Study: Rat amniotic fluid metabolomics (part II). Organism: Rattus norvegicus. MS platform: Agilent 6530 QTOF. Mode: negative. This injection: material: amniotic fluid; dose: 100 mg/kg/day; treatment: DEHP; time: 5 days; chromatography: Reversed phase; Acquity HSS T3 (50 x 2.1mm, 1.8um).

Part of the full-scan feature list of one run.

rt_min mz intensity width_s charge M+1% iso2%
22.25 271.834 8.9e2 4 - - -
22.25 457.144 8.8e2 8 - - -
22.26 738.276 3.8e3 4 1 37 -
22.26 480.308 3.3e3 4 - - -
22.26 666.276 2.3e3 4 1 30 36
22.26 744.292 2.1e3 3 1 31 -
22.26 660.260 1.9e3 4 - - -
22.26 115.955 1.7e3 17 - - -
22.26 688.261 1.7e3 4 - - -
22.26 728.245 1.7e3 4 - - -
22.26 512.196 1.5e3 3 - - -
22.26 339.216 1.3e3 3 - - -
22.26 413.244 1.2e3 10 - - -
22.26 796.233 9.6e2 4 - - -
22.26 694.264 9.2e2 3 1 66 -
22.26 690.255 9.1e2 4 - - -
22.26 576.167 9.1e2 4 - - -
22.27 947.610 2.7e3 3 1 53 -
22.27 159.946 2.4e3 5 - - -
22.27 806.263 2.2e3 4 1 39 -
22.27 599.292 1.7e3 5 - - -
22.27 498.187 1.4e3 6 1 39 51
22.27 170.870 1.3e3 39 - - -
22.27 520.261 1.3e3 4 - - -
22.27 172.869 1.2e3 41 - - -
22.27 85.946 1.1e3 9 - - -
22.27 568.135 9.8e2 13 - - -
22.27 734.259 9.0e2 4 - - -
22.27 566.137 8.8e2 8 1 52 -
22.28 201.889 2.3e3 59 - - -
22.28 121.905 1.8e3 37 - - -
22.28 142.929 1.5e3 53 - - -
22.28 218.958 8.8e2 4 - - -
22.28 162.839 2.7e3 42 - - -
22.29 450.268 2.2e3 3 - - -
22.29 295.227 1.4e3 4 - - -
22.30 313.273 2.4e3 5 1 22 -
22.30 502.292 2.3e3 4 - - -
22.30 215.871 1.0e3 12 - - -
22.30 503.151 9.0e2 5 - - -
22.30 363.242 8.5e2 5 - - -
22.31 132.940 3.5e3 4 - - -
22.31 251.199 2.5e3 4 - - -
22.31 328.896 9.6e2 7 - - -
22.31 260.908 9.6e2 5 - - -
22.31 322.885 8.7e2 13 - - -
22.31 342.265 8.6e2 2 - - -
22.32 345.244 2.3e3 3 - - -
22.32 440.888 1.7e3 11 - - -
22.32 232.915 1.7e3 21 - - -
22.32 238.931 1.1e3 20 - - -
22.33 482.874 1.1e3 16 - - -
22.33 316.947 1.1e3 31 - - -
22.33 398.327 9.7e2 3 - - -
22.33 614.345 3.1e3 3 - - -
22.33 145.033 9.8e2 28 - - -
22.33 446.903 9.5e2 15 - - -
22.33 184.911 9.3e2 5 - - -
22.34 265.148 9.0e2 5 - - -
22.35 221.946 9.1e2 17 - - -
22.35 576.860 8.5e2 18 - - -
22.36 260.912 1.1e3 4 - - -
22.36 386.286 9.0e2 2 - - -
22.36 231.930 8.9e2 28 - - -
22.37 165.895 2.0e3 45 - - -
22.37 203.885 1.6e3 5 - - -
22.37 580.316 1.4e3 4 - - -
22.37 281.863 9.0e2 17 - - -
22.38 502.294 2.3e3 3 - - -
22.38 506.131 1.5e3 12 1 50 83
22.38 488.158 1.3e3 15 - - -
22.38 149.918 1.1e3 30 - - -
22.38 658.333 9.2e2 3 - - -
22.38 754.263 9.1e2 3 - - -
22.38 696.306 2.7e3 3 1 43 -
22.38 702.321 2.5e3 3 1 32 -
22.38 652.293 2.4e3 3 1 38 -
22.38 502.149 2.4e3 12 - - -
22.38 624.305 2.2e3 3 1 32 41
22.38 638.278 2.0e3 3 1 55 -
22.38 372.901 1.8e3 17 - - -
22.38 135.899 1.7e3 55 - - -
22.38 518.151 1.6e3 12 1 36 -
22.38 492.113 1.6e3 12 - - -
22.38 512.197 1.4e3 6 - - -
22.38 421.204 1.4e3 3 - - -
22.38 764.289 1.4e3 3 1 42 -
22.38 506.326 1.2e3 3 - - -
22.38 255.232 1.2e3 18 - - -
22.38 490.156 1.1e3 21 1 42 -
22.38 832.281 9.9e2 3 - - -
22.38 271.833 9.5e2 6 - - -
22.38 770.310 8.8e2 3 - - -
22.38 692.289 8.6e2 3 - - -
22.39 102.944 2.7e3 5 - - -
22.39 546.280 2.2e3 4 - - -
22.39 494.107 1.9e3 13 1 41 37
22.39 500.183 8.5e2 4 - - -
22.40 504.147 1.8e3 14 - - -
22.40 175.957 9.0e2 9 - - -
